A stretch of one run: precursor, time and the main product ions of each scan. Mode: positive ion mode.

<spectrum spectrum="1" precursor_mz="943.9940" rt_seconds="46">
<peaks>
  <ion Mz="140.916" int="130"/>
  <ion Mz="158.927" int="133"/>
  <ion Mz="203.906" int="128"/>
  <ion Mz="214.944" int="124"/>
  <ion Mz="230.900" int="175"/>
  <ion Mz="235.948" int="161"/>
  <ion Mz="239.105" int="121"/>
  <ion Mz="250.942" int="156"/>
  <ion Mz="285.989" int="154"/>
  <ion Mz="298.264" int="221"/>
  <ion Mz="343.016" int="121"/>
  <ion Mz="344.853" int="130"/>
  <ion Mz="390.129" int="154"/>
  <ion Mz="403.924" int="140"/>
  <ion Mz="418.838" int="130"/>
  <ion Mz="482.803" int="147"/>
  <ion Mz="583.824" int="126"/>
  <ion Mz="629.304" int="151"/>
  <ion Mz="645.423" int="140"/>
  <ion Mz="667.390" int="145"/>
  <ion Mz="757.507" int="172"/>
  <ion Mz="781.446" int="138"/>
  <ion Mz="816.247" int="170"/>
  <ion Mz="820.595" int="158"/>
  <ion Mz="838.646" int="121"/>
  <ion Mz="872.381" int="154"/>
  <ion Mz="939.961" int="179"/>
  <ion Mz="943.998" int="1000"/>
</peaks>
</spectrum>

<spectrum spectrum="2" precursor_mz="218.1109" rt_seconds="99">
<peaks>
  <ion Mz="109.914" int="797"/>
  <ion Mz="112.878" int="536"/>
  <ion Mz="112.990" int="714"/>
  <ion Mz="130.964" int="488"/>
  <ion Mz="137.133" int="476"/>
  <ion Mz="141.959" int="929"/>
  <ion Mz="154.842" int="405"/>
  <ion Mz="155.037" int="595"/>
  <ion Mz="159.113" int="429"/>
  <ion Mz="179.050" int="703"/>
  <ion Mz="188.096" int="500"/>
  <ion Mz="199.031" int="559"/>
  <ion Mz="199.056" int="262"/>
  <ion Mz="209.068" int="619"/>
  <ion Mz="218.111" int="1000"/>
</peaks>
</spectrum>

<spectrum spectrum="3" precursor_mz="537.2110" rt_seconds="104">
<peaks>
  <ion Mz="129.059" int="148"/>
  <ion Mz="211.063" int="145"/>
  <ion Mz="227.051" int="115"/>
  <ion Mz="229.073" int="164"/>
  <ion Mz="250.968" int="145"/>
  <ion Mz="266.998" int="128"/>
  <ion Mz="268.980" int="150"/>
  <ion Mz="283.037" int="131"/>
  <ion Mz="340.116" int="120"/>
  <ion Mz="343.029" int="320"/>
  <ion Mz="344.036" int="249"/>
  <ion Mz="345.030" int="148"/>
  <ion Mz="356.988" int="126"/>
  <ion Mz="359.061" int="1000"/>
  <ion Mz="360.062" int="385"/>
  <ion Mz="361.062" int="153"/>
  <ion Mz="362.045" int="158"/>
  <ion Mz="366.769" int="139"/>
  <ion Mz="385.105" int="128"/>
  <ion Mz="402.114" int="145"/>
  <ion Mz="402.150" int="112"/>
  <ion Mz="403.081" int="183"/>
  <ion Mz="476.261" int="150"/>
  <ion Mz="495.310" int="131"/>
  <ion Mz="495.392" int="161"/>
  <ion Mz="508.735" int="126"/>
  <ion Mz="514.620" int="156"/>
  <ion Mz="520.234" int="131"/>
</peaks>
</spectrum>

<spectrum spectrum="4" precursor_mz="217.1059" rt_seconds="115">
<peaks>
  <ion Mz="80.982" int="58"/>
  <ion Mz="98.894" int="61"/>
  <ion Mz="100.079" int="66"/>
  <ion Mz="130.001" int="56"/>
  <ion Mz="133.926" int="48"/>
  <ion Mz="136.134" int="69"/>
  <ion Mz="143.109" int="60"/>
  <ion Mz="151.947" int="67"/>
  <ion Mz="154.144" int="66"/>
  <ion Mz="154.965" int="60"/>
  <ion Mz="158.955" int="64"/>
  <ion Mz="167.032" int="50"/>
  <ion Mz="174.021" int="105"/>
  <ion Mz="174.959" int="76"/>
  <ion Mz="177.017" int="69"/>
  <ion Mz="181.156" int="49"/>
  <ion Mz="182.000" int="49"/>
  <ion Mz="183.986" int="52"/>
  <ion Mz="185.985" int="68"/>
  <ion Mz="191.943" int="74"/>
  <ion Mz="193.013" int="65"/>
  <ion Mz="193.948" int="46"/>
  <ion Mz="200.946" int="61"/>
  <ion Mz="201.847" int="55"/>
  <ion Mz="210.260" int="68"/>
  <ion Mz="215.090" int="50"/>
  <ion Mz="215.122" int="65"/>
  <ion Mz="217.108" int="1000"/>
</peaks>
</spectrum>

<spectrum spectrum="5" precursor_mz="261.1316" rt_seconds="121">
<peaks>
  <ion Mz="130.042" int="129"/>
  <ion Mz="139.003" int="93"/>
  <ion Mz="156.977" int="102"/>
  <ion Mz="157.072" int="131"/>
  <ion Mz="179.913" int="91"/>
  <ion Mz="189.005" int="97"/>
  <ion Mz="196.921" int="73"/>
  <ion Mz="202.896" int="82"/>
  <ion Mz="203.027" int="82"/>
  <ion Mz="213.079" int="68"/>
  <ion Mz="218.084" int="61"/>
  <ion Mz="220.996" int="122"/>
  <ion Mz="227.072" int="79"/>
  <ion Mz="235.035" int="125"/>
  <ion Mz="237.107" int="102"/>
  <ion Mz="238.131" int="97"/>
  <ion Mz="241.118" int="81"/>
  <ion Mz="245.050" int="77"/>
  <ion Mz="259.113" int="111"/>
  <ion Mz="261.133" int="1000"/>
</peaks>
</spectrum>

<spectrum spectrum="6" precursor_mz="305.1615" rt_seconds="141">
<peaks>
  <ion Mz="105.027" int="38"/>
  <ion Mz="124.121" int="32"/>
  <ion Mz="142.937" int="35"/>
  <ion Mz="167.148" int="27"/>
  <ion Mz="185.123" int="51"/>
  <ion Mz="207.249" int="62"/>
  <ion Mz="209.048" int="39"/>
  <ion Mz="211.063" int="36"/>
  <ion Mz="214.921" int="45"/>
  <ion Mz="229.009" int="35"/>
  <ion Mz="233.030" int="32"/>
  <ion Mz="240.044" int="56"/>
  <ion Mz="245.047" int="42"/>
  <ion Mz="245.072" int="43"/>
  <ion Mz="246.912" int="47"/>
  <ion Mz="256.250" int="44"/>
  <ion Mz="257.321" int="27"/>
  <ion Mz="261.894" int="53"/>
  <ion Mz="263.064" int="39"/>
  <ion Mz="267.053" int="48"/>
  <ion Mz="270.104" int="42"/>
  <ion Mz="270.225" int="43"/>
  <ion Mz="273.340" int="41"/>
  <ion Mz="288.994" int="40"/>
  <ion Mz="300.232" int="26"/>
  <ion Mz="303.101" int="48"/>
  <ion Mz="305.159" int="1000"/>
</peaks>
</spectrum>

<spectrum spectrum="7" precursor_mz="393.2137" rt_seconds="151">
<peaks>
  <ion Mz="113.064" int="92"/>
  <ion Mz="116.965" int="128"/>
  <ion Mz="129.093" int="115"/>
  <ion Mz="149.025" int="109"/>
  <ion Mz="152.170" int="98"/>
  <ion Mz="204.023" int="107"/>
  <ion Mz="211.080" int="120"/>
  <ion Mz="217.063" int="100"/>
  <ion Mz="233.076" int="130"/>
  <ion Mz="250.916" int="120"/>
  <ion Mz="259.120" int="124"/>
  <ion Mz="275.984" int="88"/>
  <ion Mz="304.132" int="152"/>
  <ion Mz="312.205" int="96"/>
  <ion Mz="313.166" int="109"/>
  <ion Mz="316.857" int="83"/>
  <ion Mz="318.996" int="88"/>
  <ion Mz="327.373" int="128"/>
  <ion Mz="330.718" int="128"/>
  <ion Mz="332.145" int="113"/>
  <ion Mz="332.946" int="122"/>
  <ion Mz="332.997" int="96"/>
  <ion Mz="339.229" int="88"/>
  <ion Mz="341.258" int="145"/>
  <ion Mz="354.411" int="109"/>
  <ion Mz="354.879" int="126"/>
  <ion Mz="372.942" int="143"/>
  <ion Mz="393.213" int="1000"/>
</peaks>
</spectrum>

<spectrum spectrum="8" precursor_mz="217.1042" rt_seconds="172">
<peaks>
  <ion Mz="86.095" int="84"/>
  <ion Mz="109.098" int="115"/>
  <ion Mz="117.068" int="95"/>
  <ion Mz="119.966" int="103"/>
  <ion Mz="126.975" int="71"/>
  <ion Mz="134.851" int="83"/>
  <ion Mz="134.936" int="79"/>
  <ion Mz="138.928" int="83"/>
  <ion Mz="146.963" int="74"/>
  <ion Mz="150.004" int="122"/>
  <ion Mz="153.043" int="88"/>
  <ion Mz="155.072" int="95"/>
  <ion Mz="162.845" int="71"/>
  <ion Mz="176.967" int="66"/>
  <ion Mz="177.012" int="123"/>
  <ion Mz="177.960" int="115"/>
  <ion Mz="179.002" int="49"/>
  <ion Mz="187.050" int="86"/>
  <ion Mz="198.153" int="115"/>
  <ion Mz="200.082" int="91"/>
  <ion Mz="202.039" int="86"/>
  <ion Mz="211.066" int="93"/>
  <ion Mz="215.058" int="59"/>
  <ion Mz="215.081" int="95"/>
  <ion Mz="215.126" int="91"/>
  <ion Mz="217.106" int="1000"/>
</peaks>
</spectrum>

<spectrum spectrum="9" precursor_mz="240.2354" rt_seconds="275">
<peaks>
  <ion Mz="76.087" int="97"/>
  <ion Mz="79.869" int="77"/>
  <ion Mz="111.115" int="101"/>
  <ion Mz="126.980" int="116"/>
  <ion Mz="133.108" int="101"/>
  <ion Mz="141.051" int="89"/>
  <ion Mz="155.062" int="114"/>
  <ion Mz="157.142" int="81"/>
  <ion Mz="160.950" int="112"/>
  <ion Mz="175.944" int="107"/>
  <ion Mz="178.967" int="105"/>
  <ion Mz="180.135" int="91"/>
  <ion Mz="191.995" int="116"/>
  <ion Mz="193.198" int="85"/>
  <ion Mz="195.174" int="122"/>
  <ion Mz="197.069" int="95"/>
  <ion Mz="198.120" int="97"/>
  <ion Mz="205.195" int="128"/>
  <ion Mz="206.065" int="140"/>
  <ion Mz="206.982" int="105"/>
  <ion Mz="207.037" int="128"/>
  <ion Mz="208.120" int="105"/>
  <ion Mz="209.016" int="87"/>
  <ion Mz="225.050" int="122"/>
  <ion Mz="227.039" int="112"/>
  <ion Mz="231.088" int="124"/>
  <ion Mz="238.143" int="136"/>
  <ion Mz="240.234" int="1000"/>
</peaks>
</spectrum>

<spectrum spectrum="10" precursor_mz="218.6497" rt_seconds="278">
<peaks>
  <ion Mz="110.112" int="72"/>
  <ion Mz="112.994" int="102"/>
  <ion Mz="115.941" int="117"/>
  <ion Mz="116.963" int="98"/>
  <ion Mz="133.931" int="148"/>
  <ion Mz="139.008" int="100"/>
  <ion Mz="145.174" int="41"/>
  <ion Mz="158.955" int="117"/>
  <ion Mz="169.001" int="104"/>
  <ion Mz="171.121" int="78"/>
  <ion Mz="175.156" int="117"/>
  <ion Mz="184.215" int="146"/>
  <ion Mz="187.101" int="128"/>
  <ion Mz="196.101" int="126"/>
  <ion Mz="199.230" int="146"/>
  <ion Mz="199.972" int="109"/>
  <ion Mz="200.822" int="130"/>
  <ion Mz="201.045" int="94"/>
  <ion Mz="201.185" int="135"/>
  <ion Mz="201.985" int="126"/>
  <ion Mz="217.107" int="1000"/>
</peaks>
</spectrum>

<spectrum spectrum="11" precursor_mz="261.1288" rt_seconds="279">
<peaks>
  <ion Mz="130.978" int="627"/>
  <ion Mz="132.964" int="806"/>
  <ion Mz="165.166" int="985"/>
  <ion Mz="178.098" int="716"/>
  <ion Mz="197.191" int="702"/>
  <ion Mz="199.070" int="761"/>
  <ion Mz="200.160" int="702"/>
  <ion Mz="204.017" int="761"/>
  <ion Mz="208.040" int="911"/>
  <ion Mz="208.077" int="881"/>
  <ion Mz="208.769" int="1000"/>
  <ion Mz="209.062" int="955"/>
  <ion Mz="217.990" int="716"/>
  <ion Mz="220.157" int="493"/>
  <ion Mz="221.153" int="955"/>
  <ion Mz="227.948" int="672"/>
  <ion Mz="233.069" int="522"/>
  <ion Mz="241.116" int="896"/>
  <ion Mz="243.067" int="776"/>
  <ion Mz="243.148" int="746"/>
  <ion Mz="244.030" int="582"/>
  <ion Mz="245.174" int="522"/>
  <ion Mz="248.120" int="970"/>
  <ion Mz="259.101" int="731"/>
  <ion Mz="259.127" int="836"/>
  <ion Mz="259.163" int="911"/>
  <ion Mz="259.258" int="642"/>
</peaks>
</spectrum>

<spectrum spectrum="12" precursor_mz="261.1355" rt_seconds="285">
<peaks>
  <ion Mz="97.102" int="97"/>
  <ion Mz="101.952" int="84"/>
  <ion Mz="111.085" int="71"/>
  <ion Mz="150.080" int="62"/>
  <ion Mz="194.048" int="98"/>
  <ion Mz="198.139" int="92"/>
  <ion Mz="201.042" int="82"/>
  <ion Mz="203.146" int="101"/>
  <ion Mz="215.069" int="101"/>
  <ion Mz="216.156" int="99"/>
  <ion Mz="230.073" int="85"/>
  <ion Mz="231.148" int="97"/>
  <ion Mz="233.230" int="81"/>
  <ion Mz="238.211" int="72"/>
  <ion Mz="239.074" int="118"/>
  <ion Mz="239.240" int="81"/>
  <ion Mz="241.071" int="65"/>
  <ion Mz="242.169" int="65"/>
  <ion Mz="243.070" int="75"/>
  <ion Mz="245.053" int="72"/>
  <ion Mz="247.143" int="63"/>
  <ion Mz="251.058" int="71"/>
  <ion Mz="257.231" int="79"/>
  <ion Mz="259.021" int="69"/>
  <ion Mz="259.095" int="79"/>
  <ion Mz="259.122" int="101"/>
  <ion Mz="259.171" int="88"/>
  <ion Mz="261.134" int="1000"/>
</peaks>
</spectrum>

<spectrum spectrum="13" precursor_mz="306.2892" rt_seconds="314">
<peaks>
  <ion Mz="97.100" int="863"/>
  <ion Mz="154.009" int="644"/>
  <ion Mz="161.098" int="562"/>
  <ion Mz="164.989" int="712"/>
  <ion Mz="189.019" int="575"/>
  <ion Mz="190.968" int="589"/>
  <ion Mz="197.021" int="520"/>
  <ion Mz="199.163" int="712"/>
  <ion Mz="211.066" int="630"/>
  <ion Mz="219.172" int="657"/>
  <ion Mz="220.180" int="630"/>
  <ion Mz="222.162" int="493"/>
  <ion Mz="222.785" int="520"/>
  <ion Mz="235.050" int="699"/>
  <ion Mz="249.145" int="630"/>
  <ion Mz="258.192" int="836"/>
  <ion Mz="260.175" int="808"/>
  <ion Mz="263.012" int="616"/>
  <ion Mz="263.900" int="548"/>
  <ion Mz="264.705" int="808"/>
  <ion Mz="267.017" int="753"/>
  <ion Mz="268.094" int="493"/>
  <ion Mz="273.192" int="699"/>
  <ion Mz="281.023" int="917"/>
  <ion Mz="285.942" int="890"/>
  <ion Mz="291.209" int="657"/>
  <ion Mz="294.245" int="836"/>
  <ion Mz="304.208" int="1000"/>
</peaks>
</spectrum>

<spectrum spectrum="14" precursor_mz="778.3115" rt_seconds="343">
<peaks>
  <ion Mz="153.069" int="797"/>
  <ion Mz="180.105" int="174"/>
  <ion Mz="251.033" int="171"/>
  <ion Mz="320.087" int="166"/>
  <ion Mz="347.016" int="210"/>
  <ion Mz="405.014" int="636"/>
  <ion Mz="406.009" int="239"/>
  <ion Mz="411.090" int="221"/>
  <ion Mz="421.043" int="1000"/>
  <ion Mz="422.046" int="416"/>
  <ion Mz="423.034" int="283"/>
  <ion Mz="439.057" int="356"/>
  <ion Mz="463.094" int="896"/>
  <ion Mz="464.092" int="571"/>
  <ion Mz="465.083" int="358"/>
  <ion Mz="493.328" int="164"/>
  <ion Mz="503.133" int="174"/>
  <ion Mz="505.131" int="239"/>
  <ion Mz="507.136" int="182"/>
  <ion Mz="515.084" int="608"/>
  <ion Mz="516.091" int="418"/>
  <ion Mz="517.076" int="229"/>
  <ion Mz="547.180" int="257"/>
  <ion Mz="599.177" int="182"/>
  <ion Mz="641.221" int="405"/>
  <ion Mz="709.426" int="179"/>
  <ion Mz="741.270" int="169"/>
  <ion Mz="770.994" int="187"/>
</peaks>
</spectrum>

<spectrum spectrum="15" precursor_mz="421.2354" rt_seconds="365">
<peaks>
  <ion Mz="109.062" int="39"/>
  <ion Mz="128.971" int="41"/>
  <ion Mz="143.981" int="39"/>
  <ion Mz="146.991" int="52"/>
  <ion Mz="179.079" int="39"/>
  <ion Mz="217.031" int="48"/>
  <ion Mz="217.125" int="40"/>
  <ion Mz="223.094" int="39"/>
  <ion Mz="227.180" int="39"/>
  <ion Mz="245.152" int="39"/>
  <ion Mz="291.155" int="39"/>
  <ion Mz="295.190" int="38"/>
  <ion Mz="319.216" int="38"/>
  <ion Mz="321.148" int="59"/>
  <ion Mz="321.216" int="64"/>
  <ion Mz="322.148" int="49"/>
  <ion Mz="331.236" int="71"/>
  <ion Mz="337.074" int="42"/>
  <ion Mz="337.187" int="63"/>
  <ion Mz="341.204" int="38"/>
  <ion Mz="355.198" int="64"/>
  <ion Mz="357.211" int="112"/>
  <ion Mz="360.265" int="47"/>
  <ion Mz="375.219" int="42"/>
  <ion Mz="379.070" int="42"/>
  <ion Mz="382.116" int="38"/>
  <ion Mz="419.126" int="45"/>
  <ion Mz="421.236" int="1000"/>
</peaks>
</spectrum>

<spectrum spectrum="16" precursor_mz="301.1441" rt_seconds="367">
<peaks>
  <ion Mz="103.075" int="184"/>
  <ion Mz="121.101" int="300"/>
  <ion Mz="123.114" int="169"/>
  <ion Mz="128.111" int="189"/>
  <ion Mz="129.093" int="189"/>
  <ion Mz="135.124" int="201"/>
  <ion Mz="151.110" int="187"/>
  <ion Mz="155.149" int="189"/>
  <ion Mz="156.039" int="172"/>
  <ion Mz="159.080" int="187"/>
  <ion Mz="159.140" int="236"/>
  <ion Mz="163.151" int="169"/>
  <ion Mz="179.002" int="201"/>
  <ion Mz="211.031" int="195"/>
  <ion Mz="214.917" int="216"/>
  <ion Mz="215.060" int="195"/>
  <ion Mz="247.245" int="248"/>
  <ion Mz="258.260" int="213"/>
  <ion Mz="259.152" int="169"/>
  <ion Mz="265.262" int="475"/>
  <ion Mz="275.884" int="169"/>
  <ion Mz="282.284" int="738"/>
  <ion Mz="282.939" int="187"/>
  <ion Mz="283.281" int="233"/>
  <ion Mz="285.283" int="204"/>
  <ion Mz="299.134" int="189"/>
  <ion Mz="299.159" int="175"/>
  <ion Mz="301.145" int="1000"/>
</peaks>
</spectrum>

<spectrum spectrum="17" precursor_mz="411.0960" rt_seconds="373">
<peaks>
  <ion Mz="85.899" int="38"/>
  <ion Mz="93.072" int="37"/>
  <ion Mz="121.029" int="36"/>
  <ion Mz="179.993" int="41"/>
  <ion Mz="190.015" int="34"/>
  <ion Mz="205.141" int="33"/>
  <ion Mz="216.167" int="37"/>
  <ion Mz="219.107" int="33"/>
  <ion Mz="252.143" int="39"/>
  <ion Mz="267.189" int="39"/>
  <ion Mz="271.164" int="34"/>
  <ion Mz="278.169" int="36"/>
  <ion Mz="286.066" int="40"/>
  <ion Mz="319.052" int="33"/>
  <ion Mz="321.213" int="42"/>
  <ion Mz="329.038" int="35"/>
  <ion Mz="332.387" int="41"/>
  <ion Mz="338.306" int="37"/>
  <ion Mz="338.348" int="34"/>
  <ion Mz="339.223" int="72"/>
  <ion Mz="340.211" int="38"/>
  <ion Mz="359.186" int="33"/>
  <ion Mz="378.149" int="47"/>
  <ion Mz="391.308" int="34"/>
  <ion Mz="392.363" int="36"/>
  <ion Mz="404.239" int="43"/>
  <ion Mz="409.254" int="45"/>
  <ion Mz="411.098" int="1000"/>
</peaks>
</spectrum>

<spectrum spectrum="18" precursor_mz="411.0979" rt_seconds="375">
<peaks>
  <ion Mz="111.047" int="37"/>
  <ion Mz="158.975" int="39"/>
  <ion Mz="187.237" int="34"/>
  <ion Mz="191.020" int="34"/>
  <ion Mz="211.005" int="34"/>
  <ion Mz="226.141" int="38"/>
  <ion Mz="249.133" int="35"/>
  <ion Mz="249.981" int="39"/>
  <ion Mz="256.164" int="34"/>
  <ion Mz="287.201" int="46"/>
  <ion Mz="301.149" int="33"/>
  <ion Mz="317.211" int="33"/>
  <ion Mz="330.168" int="34"/>
  <ion Mz="338.189" int="32"/>
  <ion Mz="341.246" int="35"/>
  <ion Mz="349.932" int="33"/>
  <ion Mz="352.406" int="39"/>
  <ion Mz="359.167" int="36"/>
  <ion Mz="361.292" int="37"/>
  <ion Mz="362.242" int="32"/>
  <ion Mz="364.050" int="42"/>
  <ion Mz="373.138" int="39"/>
  <ion Mz="376.160" int="52"/>
  <ion Mz="377.310" int="36"/>
  <ion Mz="384.176" int="33"/>
  <ion Mz="404.715" int="38"/>
  <ion Mz="409.196" int="40"/>
  <ion Mz="411.097" int="1000"/>
</peaks>
</spectrum>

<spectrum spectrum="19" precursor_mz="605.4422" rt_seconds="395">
<peaks>
  <ion Mz="107.086" int="221"/>
  <ion Mz="124.118" int="161"/>
  <ion Mz="143.008" int="158"/>
  <ion Mz="198.139" int="181"/>
  <ion Mz="199.227" int="149"/>
  <ion Mz="255.248" int="198"/>
  <ion Mz="261.948" int="175"/>
  <ion Mz="265.255" int="155"/>
  <ion Mz="265.758" int="170"/>
  <ion Mz="317.211" int="178"/>
  <ion Mz="319.120" int="147"/>
  <ion Mz="319.228" int="1000"/>
  <ion Mz="320.232" int="394"/>
  <ion Mz="321.212" int="227"/>
  <ion Mz="321.239" int="259"/>
  <ion Mz="327.204" int="147"/>
  <ion Mz="339.220" int="434"/>
  <ion Mz="365.128" int="152"/>
  <ion Mz="410.703" int="152"/>
  <ion Mz="415.238" int="172"/>
  <ion Mz="417.223" int="155"/>
  <ion Mz="487.310" int="172"/>
  <ion Mz="501.288" int="170"/>
  <ion Mz="513.379" int="152"/>
  <ion Mz="576.546" int="204"/>
  <ion Mz="585.319" int="152"/>
  <ion Mz="603.371" int="152"/>
  <ion Mz="603.474" int="342"/>
</peaks>
</spectrum>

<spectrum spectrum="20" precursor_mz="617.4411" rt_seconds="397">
<peaks>
  <ion Mz="176.158" int="127"/>
  <ion Mz="221.037" int="98"/>
  <ion Mz="222.871" int="98"/>
  <ion Mz="253.202" int="98"/>
  <ion Mz="265.113" int="110"/>
  <ion Mz="278.036" int="101"/>
  <ion Mz="291.233" int="104"/>
  <ion Mz="318.299" int="102"/>
  <ion Mz="319.227" int="1000"/>
  <ion Mz="320.227" int="523"/>
  <ion Mz="335.191" int="180"/>
  <ion Mz="353.200" int="202"/>
  <ion Mz="357.168" int="102"/>
  <ion Mz="390.301" int="96"/>
  <ion Mz="397.291" int="120"/>
  <ion Mz="438.142" int="104"/>
  <ion Mz="474.236" int="99"/>
  <ion Mz="477.516" int="101"/>
  <ion Mz="479.121" int="98"/>
  <ion Mz="516.313" int="96"/>
  <ion Mz="547.567" int="102"/>
  <ion Mz="550.084" int="106"/>
  <ion Mz="571.347" int="102"/>
  <ion Mz="591.200" int="102"/>
  <ion Mz="599.605" int="96"/>
  <ion Mz="615.365" int="129"/>
  <ion Mz="615.392" int="104"/>
  <ion Mz="617.442" int="275"/>
</peaks>
</spectrum>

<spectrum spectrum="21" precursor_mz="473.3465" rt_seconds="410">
<peaks>
  <ion Mz="201.172" int="84"/>
  <ion Mz="239.007" int="77"/>
  <ion Mz="260.152" int="83"/>
  <ion Mz="283.897" int="83"/>
  <ion Mz="298.250" int="77"/>
  <ion Mz="308.368" int="96"/>
  <ion Mz="323.827" int="95"/>
  <ion Mz="355.287" int="87"/>
  <ion Mz="360.212" int="96"/>
  <ion Mz="362.238" int="96"/>
  <ion Mz="365.284" int="77"/>
  <ion Mz="371.185" int="87"/>
  <ion Mz="390.682" int="82"/>
  <ion Mz="398.053" int="77"/>
  <ion Mz="405.152" int="77"/>
  <ion Mz="408.160" int="83"/>
  <ion Mz="413.101" int="83"/>
  <ion Mz="427.384" int="86"/>
  <ion Mz="430.147" int="98"/>
  <ion Mz="433.189" int="77"/>
  <ion Mz="434.166" int="83"/>
  <ion Mz="435.132" int="83"/>
  <ion Mz="442.214" int="90"/>
  <ion Mz="464.816" int="103"/>
  <ion Mz="471.290" int="86"/>
  <ion Mz="471.330" int="83"/>
  <ion Mz="471.372" int="118"/>
  <ion Mz="473.350" int="1000"/>
</peaks>
</spectrum>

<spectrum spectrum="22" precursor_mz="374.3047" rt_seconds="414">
<peaks>
  <ion Mz="103.108" int="109"/>
  <ion Mz="123.070" int="109"/>
  <ion Mz="135.082" int="113"/>
  <ion Mz="162.077" int="115"/>
  <ion Mz="168.994" int="109"/>
  <ion Mz="177.112" int="113"/>
  <ion Mz="185.012" int="101"/>
  <ion Mz="192.182" int="97"/>
  <ion Mz="209.191" int="148"/>
  <ion Mz="231.091" int="113"/>
  <ion Mz="233.160" int="96"/>
  <ion Mz="268.250" int="96"/>
  <ion Mz="269.264" int="97"/>
  <ion Mz="287.020" int="135"/>
  <ion Mz="292.885" int="88"/>
  <ion Mz="303.189" int="99"/>
  <ion Mz="313.263" int="101"/>
  <ion Mz="320.276" int="117"/>
  <ion Mz="321.212" int="92"/>
  <ion Mz="343.204" int="119"/>
  <ion Mz="354.317" int="90"/>
  <ion Mz="357.191" int="113"/>
  <ion Mz="358.199" int="97"/>
  <ion Mz="359.363" int="92"/>
  <ion Mz="371.300" int="103"/>
  <ion Mz="372.163" int="111"/>
  <ion Mz="372.374" int="101"/>
  <ion Mz="374.309" int="1000"/>
</peaks>
</spectrum>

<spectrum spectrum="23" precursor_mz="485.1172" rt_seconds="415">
<peaks>
  <ion Mz="119.989" int="102"/>
  <ion Mz="133.016" int="104"/>
  <ion Mz="145.068" int="100"/>
  <ion Mz="166.095" int="119"/>
  <ion Mz="211.204" int="102"/>
  <ion Mz="226.046" int="88"/>
  <ion Mz="251.837" int="93"/>
  <ion Mz="258.994" int="95"/>
  <ion Mz="263.063" int="90"/>
  <ion Mz="287.990" int="100"/>
  <ion Mz="291.019" int="95"/>
  <ion Mz="295.802" int="88"/>
  <ion Mz="323.169" int="109"/>
  <ion Mz="340.820" int="107"/>
  <ion Mz="350.851" int="88"/>
  <ion Mz="351.205" int="93"/>
  <ion Mz="351.365" int="98"/>
  <ion Mz="357.074" int="97"/>
  <ion Mz="365.052" int="109"/>
  <ion Mz="373.219" int="88"/>
  <ion Mz="397.240" int="100"/>
  <ion Mz="432.295" int="97"/>
  <ion Mz="449.408" int="93"/>
  <ion Mz="452.877" int="122"/>
  <ion Mz="457.111" int="95"/>
  <ion Mz="483.060" int="90"/>
  <ion Mz="483.489" int="90"/>
  <ion Mz="485.117" int="1000"/>
</peaks>
</spectrum>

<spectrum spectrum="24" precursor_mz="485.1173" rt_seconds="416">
<peaks>
  <ion Mz="167.055" int="24"/>
  <ion Mz="172.134" int="24"/>
  <ion Mz="188.781" int="24"/>
  <ion Mz="195.072" int="23"/>
  <ion Mz="215.892" int="24"/>
  <ion Mz="224.067" int="36"/>
  <ion Mz="281.042" int="26"/>
  <ion Mz="287.912" int="23"/>
  <ion Mz="301.067" int="25"/>
  <ion Mz="327.240" int="29"/>
  <ion Mz="341.239" int="44"/>
  <ion Mz="368.316" int="27"/>
  <ion Mz="382.945" int="25"/>
  <ion Mz="405.100" int="24"/>
  <ion Mz="419.181" int="24"/>
  <ion Mz="423.368" int="24"/>
  <ion Mz="437.191" int="24"/>
  <ion Mz="437.247" int="24"/>
  <ion Mz="441.298" int="24"/>
  <ion Mz="442.199" int="51"/>
  <ion Mz="442.298" int="26"/>
  <ion Mz="463.242" int="26"/>
  <ion Mz="465.441" int="29"/>
  <ion Mz="467.812" int="25"/>
  <ion Mz="474.469" int="32"/>
  <ion Mz="482.286" int="27"/>
  <ion Mz="482.319" int="26"/>
  <ion Mz="485.117" int="1000"/>
</peaks>
</spectrum>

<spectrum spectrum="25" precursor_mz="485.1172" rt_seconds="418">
<peaks>
  <ion Mz="81.080" int="27"/>
  <ion Mz="112.051" int="28"/>
  <ion Mz="153.020" int="28"/>
  <ion Mz="170.092" int="27"/>
  <ion Mz="172.991" int="26"/>
  <ion Mz="174.000" int="30"/>
  <ion Mz="225.060" int="48"/>
  <ion Mz="238.079" int="31"/>
  <ion Mz="256.234" int="27"/>
  <ion Mz="266.799" int="36"/>
  <ion Mz="299.922" int="28"/>
  <ion Mz="300.076" int="27"/>
  <ion Mz="312.236" int="37"/>
  <ion Mz="347.343" int="33"/>
  <ion Mz="375.312" int="28"/>
  <ion Mz="399.268" int="34"/>
  <ion Mz="400.211" int="26"/>
  <ion Mz="407.381" int="27"/>
  <ion Mz="419.181" int="35"/>
  <ion Mz="436.258" int="26"/>
  <ion Mz="439.291" int="30"/>
  <ion Mz="442.202" int="39"/>
  <ion Mz="443.196" int="35"/>
  <ion Mz="467.481" int="30"/>
  <ion Mz="478.895" int="43"/>
  <ion Mz="482.850" int="28"/>
  <ion Mz="483.244" int="28"/>
  <ion Mz="485.118" int="1000"/>
</peaks>
</spectrum>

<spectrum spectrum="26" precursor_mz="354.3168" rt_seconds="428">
<peaks>
  <ion Mz="111.066" int="68"/>
  <ion Mz="123.116" int="62"/>
  <ion Mz="125.103" int="73"/>
  <ion Mz="133.101" int="69"/>
  <ion Mz="163.109" int="60"/>
  <ion Mz="163.147" int="62"/>
  <ion Mz="196.870" int="68"/>
  <ion Mz="215.037" int="71"/>
  <ion Mz="231.012" int="68"/>
  <ion Mz="240.858" int="61"/>
  <ion Mz="240.920" int="81"/>
  <ion Mz="250.286" int="61"/>
  <ion Mz="286.756" int="81"/>
  <ion Mz="295.183" int="61"/>
  <ion Mz="310.307" int="154"/>
  <ion Mz="313.295" int="68"/>
  <ion Mz="315.329" int="63"/>
  <ion Mz="319.678" int="69"/>
  <ion Mz="331.105" int="69"/>
  <ion Mz="331.303" int="99"/>
  <ion Mz="335.304" int="72"/>
  <ion Mz="336.314" int="61"/>
  <ion Mz="337.300" int="69"/>
  <ion Mz="338.344" int="1000"/>
  <ion Mz="339.230" int="73"/>
  <ion Mz="339.345" int="260"/>
  <ion Mz="352.190" int="64"/>
  <ion Mz="352.323" int="146"/>
</peaks>
</spectrum>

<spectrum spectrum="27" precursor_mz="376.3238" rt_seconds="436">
<peaks>
  <ion Mz="104.037" int="137"/>
  <ion Mz="117.094" int="171"/>
  <ion Mz="129.111" int="119"/>
  <ion Mz="144.989" int="189"/>
  <ion Mz="169.198" int="132"/>
  <ion Mz="199.025" int="135"/>
  <ion Mz="209.030" int="127"/>
  <ion Mz="231.072" int="124"/>
  <ion Mz="248.850" int="135"/>
  <ion Mz="249.064" int="119"/>
  <ion Mz="255.232" int="220"/>
  <ion Mz="267.811" int="192"/>
  <ion Mz="277.188" int="142"/>
  <ion Mz="279.916" int="122"/>
  <ion Mz="286.130" int="163"/>
  <ion Mz="289.179" int="150"/>
  <ion Mz="335.183" int="140"/>
  <ion Mz="339.170" int="166"/>
  <ion Mz="346.069" int="130"/>
  <ion Mz="355.195" int="277"/>
  <ion Mz="356.270" int="142"/>
  <ion Mz="357.270" int="135"/>
  <ion Mz="362.734" int="192"/>
  <ion Mz="367.218" int="163"/>
  <ion Mz="369.244" int="132"/>
  <ion Mz="374.309" int="482"/>
  <ion Mz="374.368" int="210"/>
  <ion Mz="376.322" int="1000"/>
</peaks>
</spectrum>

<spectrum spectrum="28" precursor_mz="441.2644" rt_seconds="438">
<peaks>
  <ion Mz="85.030" int="80"/>
  <ion Mz="133.101" int="106"/>
  <ion Mz="145.104" int="122"/>
  <ion Mz="197.099" int="88"/>
  <ion Mz="203.061" int="84"/>
  <ion Mz="215.069" int="92"/>
  <ion Mz="232.842" int="84"/>
  <ion Mz="326.100" int="122"/>
  <ion Mz="333.327" int="98"/>
  <ion Mz="350.345" int="130"/>
  <ion Mz="354.721" int="141"/>
  <ion Mz="358.967" int="92"/>
  <ion Mz="375.084" int="108"/>
  <ion Mz="381.327" int="78"/>
  <ion Mz="386.307" int="92"/>
  <ion Mz="393.467" int="139"/>
  <ion Mz="394.225" int="92"/>
  <ion Mz="399.189" int="100"/>
  <ion Mz="399.252" int="90"/>
  <ion Mz="400.278" int="100"/>
  <ion Mz="400.983" int="104"/>
  <ion Mz="401.142" int="80"/>
  <ion Mz="408.188" int="96"/>
  <ion Mz="411.385" int="82"/>
  <ion Mz="438.150" int="102"/>
  <ion Mz="438.433" int="122"/>
  <ion Mz="439.458" int="74"/>
  <ion Mz="441.268" int="1000"/>
</peaks>
</spectrum>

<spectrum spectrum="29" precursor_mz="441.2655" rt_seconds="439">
<peaks>
  <ion Mz="90.890" int="168"/>
  <ion Mz="109.106" int="182"/>
  <ion Mz="174.134" int="157"/>
  <ion Mz="207.128" int="190"/>
  <ion Mz="243.117" int="179"/>
  <ion Mz="249.258" int="165"/>
  <ion Mz="279.102" int="174"/>
  <ion Mz="283.257" int="160"/>
  <ion Mz="333.316" int="137"/>
  <ion Mz="337.706" int="177"/>
  <ion Mz="339.221" int="274"/>
  <ion Mz="341.187" int="137"/>
  <ion Mz="346.091" int="132"/>
  <ion Mz="347.191" int="154"/>
  <ion Mz="351.350" int="148"/>
  <ion Mz="356.240" int="174"/>
  <ion Mz="357.085" int="146"/>
  <ion Mz="359.065" int="146"/>
  <ion Mz="387.375" int="143"/>
  <ion Mz="401.301" int="134"/>
  <ion Mz="408.429" int="157"/>
  <ion Mz="414.683" int="196"/>
  <ion Mz="419.741" int="179"/>
  <ion Mz="438.259" int="157"/>
  <ion Mz="438.320" int="146"/>
  <ion Mz="439.239" int="168"/>
  <ion Mz="439.462" int="143"/>
  <ion Mz="441.266" int="1000"/>
</peaks>
</spectrum>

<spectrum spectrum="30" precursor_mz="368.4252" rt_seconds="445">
<peaks>
  <ion Mz="113.072" int="115"/>
  <ion Mz="137.994" int="115"/>
  <ion Mz="148.985" int="128"/>
  <ion Mz="199.817" int="130"/>
  <ion Mz="203.046" int="95"/>
  <ion Mz="205.044" int="119"/>
  <ion Mz="215.130" int="110"/>
  <ion Mz="246.284" int="141"/>
  <ion Mz="253.076" int="97"/>
  <ion Mz="260.194" int="101"/>
  <ion Mz="268.254" int="126"/>
  <ion Mz="271.134" int="156"/>
  <ion Mz="286.291" int="99"/>
  <ion Mz="321.134" int="119"/>
  <ion Mz="323.237" int="101"/>
  <ion Mz="326.251" int="128"/>
  <ion Mz="327.197" int="123"/>
  <ion Mz="328.107" int="112"/>
  <ion Mz="331.213" int="134"/>
  <ion Mz="331.296" int="99"/>
  <ion Mz="335.298" int="104"/>
  <ion Mz="347.736" int="101"/>
  <ion Mz="351.160" int="104"/>
  <ion Mz="351.332" int="123"/>
  <ion Mz="366.144" int="139"/>
  <ion Mz="366.193" int="106"/>
  <ion Mz="366.247" int="126"/>
  <ion Mz="368.428" int="1000"/>
</peaks>
</spectrum>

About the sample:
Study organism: Homo sapiens
MS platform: maXis
Preparation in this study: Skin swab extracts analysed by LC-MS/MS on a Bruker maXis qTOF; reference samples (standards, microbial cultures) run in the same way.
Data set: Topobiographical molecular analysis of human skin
